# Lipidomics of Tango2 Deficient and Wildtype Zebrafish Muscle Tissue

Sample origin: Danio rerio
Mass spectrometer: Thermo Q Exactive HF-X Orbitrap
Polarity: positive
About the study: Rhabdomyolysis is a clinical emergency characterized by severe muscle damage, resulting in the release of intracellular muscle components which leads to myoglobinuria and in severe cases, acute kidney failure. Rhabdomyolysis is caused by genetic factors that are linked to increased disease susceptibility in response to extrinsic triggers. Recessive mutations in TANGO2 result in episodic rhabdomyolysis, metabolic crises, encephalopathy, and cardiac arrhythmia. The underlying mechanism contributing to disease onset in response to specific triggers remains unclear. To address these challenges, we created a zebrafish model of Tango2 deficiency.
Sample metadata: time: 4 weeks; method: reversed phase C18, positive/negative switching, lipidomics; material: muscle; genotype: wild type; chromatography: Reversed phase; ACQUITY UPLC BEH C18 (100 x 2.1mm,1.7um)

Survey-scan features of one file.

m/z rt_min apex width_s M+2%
425.802 9.37 4.6e6 6 -
1536.599 9.37 4.4e6 6 -
1525.104 9.40 2.5e7 18 -
1474.086 9.40 1.8e7 9 47
218.849 9.40 1.5e7 18 -
1477.134 9.40 1.5e7 6 35
496.340 9.40 4.6e6 18 -
637.515 9.40 4.3e6 8 -
518.325 9.40 4.1e6 13 -
816.591 9.42 3.7e7 8 -
1503.144 9.42 1.6e7 8 57
635.503 9.42 7.2e6 12 -
1518.110 9.42 6.6e6 5 -
1445.105 9.42 4.9e6 5 -
1500.102 9.44 4.0e7 9 50
776.521 9.44 1.4e7 10 -
833.551 9.44 6.6e6 5 -
1471.119 9.44 6.1e6 14 -
1550.605 9.44 5.4e6 6 -
1532.079 9.44 5.3e6 23 -
1598.144 9.44 5.2e6 5 -
500.313 9.44 4.8e6 9 -
226.120 9.44 3.8e6 20 -
1526.116 9.46 4.6e7 10 43
1494.052 9.46 1.3e7 6 54
1691.182 9.46 6.4e6 5 -
691.528 9.46 4.5e6 6 -
691.564 9.46 3.2e6 8 -
859.604 9.48 4.4e7 12 -
1520.071 9.48 4.4e7 8 54
719.541 9.48 3.4e7 14 -
820.527 9.48 1.4e7 13 -
788.576 9.48 9.5e6 14 -
522.355 9.48 5.7e6 14 -
1622.120 9.48 5.3e6 6 -
1508.075 9.48 5.0e6 8 -
840.554 9.50 4.2e7 10 19
740.559 9.50 3.7e7 6 -
1502.020 9.50 2.3e7 6 48
1529.043 9.50 1.9e7 6 -
699.536 9.50 1.7e7 8 -
1476.010 9.50 1.0e7 5 -
786.507 9.50 6.8e6 5 -
773.591 9.50 6.5e6 8 -
885.550 9.50 6.4e6 6 -
1533.072 9.50 5.1e6 9 -
1479.026 9.50 5.0e6 6 -
328.263 9.50 4.0e6 5 -
630.510 9.52 3.9e7 8 -
335.258 9.52 3.1e7 8 -
1682.176 9.52 3.1e7 8 51
595.473 9.52 1.8e7 6 -
1544.068 9.52 1.7e7 8 -
575.504 9.52 1.3e7 6 -
450.810 9.52 1.2e7 5 -
728.560 9.52 9.2e6 5 -
1558.094 9.52 6.9e6 20 -
572.525 9.52 6.3e6 6 -
1570.086 9.55 3.8e7 6 -
1656.164 9.55 1.8e7 9 62
1204.338 9.55 4.3e6 10 -
862.596 9.57 3.0e7 8 21
848.616 9.57 2.8e7 9 -
772.529 9.57 2.5e7 8 -
1732.192 9.57 1.9e7 8 70
888.612 9.57 1.2e7 10 -
1694.174 9.57 9.1e6 8 -
667.530 9.57 7.7e6 10 -
842.607 9.57 6.9e6 6 -
1647.125 9.57 6.1e6 5 -
719.571 9.59 3.1e7 10 -
1634.114 9.59 1.0e7 8 96
1610.113 9.59 5.1e6 9 -
496.340 9.59 4.7e6 10 -
334.127 9.59 4.1e6 31 -
812.534 9.61 4.1e6 5 -
201.767 9.61 3.8e6 5 -
1596.139 9.63 3.1e7 8 68
218.845 9.63 1.9e7 10 -
1624.624 9.63 3.7e6 8 -
1524.104 9.65 2.7e7 11 -
1570.124 9.65 2.4e7 5 -
1650.139 9.65 6.2e6 9 -
769.477 9.65 3.7e6 14 -
573.488 9.67 5.3e7 9 7
786.564 9.67 5.1e7 8 17
828.553 9.67 5.0e7 15 -
1454.024 9.67 2.0e7 6 58
1584.143 9.67 1.7e7 8 -
844.527 9.67 1.5e7 13 32
882.599 9.67 9.6e6 8 -
1626.150 9.69 5.2e7 14 75
854.567 9.69 4.6e7 8 -
934.632 9.69 3.4e7 8 23
830.568 9.69 2.7e7 10 -
1510.083 9.69 1.8e7 5 -
870.543 9.69 1.3e7 8 -
1690.179 9.69 1.0e7 8 89
774.541 9.69 5.9e6 14 -
802.540 9.69 4.7e6 16 -
817.596 9.69 4.3e6 6 -
866.570 9.72 5.4e7 8 23
1542.143 9.72 4.0e7 6 -
725.551 9.72 2.0e7 8 -
762.505 9.72 2.0e7 6 -
680.525 9.72 1.9e7 6 -
804.552 9.72 1.7e7 16 -
1555.147 9.72 1.3e7 6 -
663.499 9.72 1.3e7 6 -
1652.165 9.72 1.2e7 11 -
1670.176 9.72 1.1e7 8 -
1535.113 9.72 1.0e7 6 -
337.274 9.72 6.2e6 6 -
819.611 9.72 5.5e6 6 -
857.588 9.72 4.1e6 8 -
1425.395 9.72 3.1e6 11 -
884.617 9.74 4.3e7 6 11
804.592 9.74 3.6e7 9 -
793.551 9.74 2.1e7 15 -
816.553 9.74 2.0e7 9 -
656.526 9.74 1.5e7 6 -
910.633 9.74 1.4e7 6 -
1608.166 9.74 1.4e7 13 110
776.579 9.74 1.3e7 8 -
1625.161 9.74 7.6e6 9 -
1633.164 9.74 6.9e6 8 -
798.545 9.74 6.5e6 6 -
779.541 9.74 6.1e6 9 -
621.488 9.74 5.2e6 5 -
362.326 9.74 3.7e6 6 -
383.331 9.74 3.5e6 9 -
1536.144 9.76 2.9e7 6 -
717.544 9.76 2.6e7 6 -
639.499 9.76 2.2e7 6 -
1599.153 9.76 1.9e7 13 -
727.576 9.76 1.5e7 6 -
569.542 9.76 1.0e7 6 -
667.613 9.76 7.6e6 10 -
602.522 9.76 7.0e6 22 -
926.628 9.76 5.6e6 5 -
702.546 9.76 4.7e6 5 -
361.274 9.76 4.3e6 6 -
701.619 9.76 4.2e6 5 -
685.624 9.76 4.1e6 8 -
1492.038 9.76 4.1e6 10 -
429.373 9.76 3.8e6 9 -
431.134 9.76 3.4e6 20 -
715.574 9.76 3.2e6 15 -
752.523 9.78 5.6e7 8 -
611.504 9.78 3.2e7 8 15
1504.034 9.78 1.9e7 8 -
385.274 9.78 1.3e7 8 -
754.575 9.78 1.1e7 8 -
713.515 9.78 1.1e7 8 -
1597.106 9.78 9.4e6 6 -
1508.076 9.78 9.0e6 9 -
691.576 9.78 6.9e6 8 -
1571.086 9.78 6.4e6 10 -
1131.316 9.78 6.0e6 34 -
368.389 9.78 5.8e6 5 -
313.274 9.78 5.8e6 8 -
1479.022 9.78 4.0e6 5 -
798.596 9.80 5.0e7 12 -
1472.111 9.80 3.5e7 5 47
800.579 9.80 3.5e7 12 -
1476.103 9.80 3.1e7 10 -
1534.080 9.80 1.6e7 10 -
740.560 9.80 1.4e7 6 -
693.545 9.80 1.2e7 5 -
1532.144 9.80 1.2e7 5 -
812.522 9.80 1.1e7 10 -
1450.087 9.80 1.1e7 7 37
1517.033 9.80 1.0e7 5 -
1462.085 9.80 6.7e6 6 -
1558.160 9.80 5.6e6 6 -
802.478 9.80 4.2e6 5 -
1277.354 9.80 3.5e6 6 -
308.295 9.80 3.2e6 9 -
601.483 9.80 2.5e6 10 -
1548.139 9.82 4.4e7 5 -
1498.128 9.82 3.8e7 6 63
1575.158 9.82 2.5e7 12 -
824.617 9.82 2.4e7 10 -
1412.071 9.82 2.1e7 6 45
1470.054 9.82 2.0e7 6 -
786.506 9.82 1.6e7 9 26
354.279 9.82 1.0e7 9 -
430.380 9.82 9.0e6 9 -
911.565 9.82 6.1e6 6 -
914.625 9.82 5.5e6 5 -
282.279 9.82 5.4e6 14 -
339.289 9.82 5.2e6 9 -
1684.188 9.82 5.0e6 11 -
589.519 9.82 3.1e6 5 -
1438.087 9.84 5.2e7 7 42
1496.070 9.84 4.4e7 7 -
1580.064 9.84 3.5e7 7 52
690.544 9.84 1.0e7 9 -
1658.178 9.84 7.3e6 10 -
492.478 9.84 4.8e6 5 -
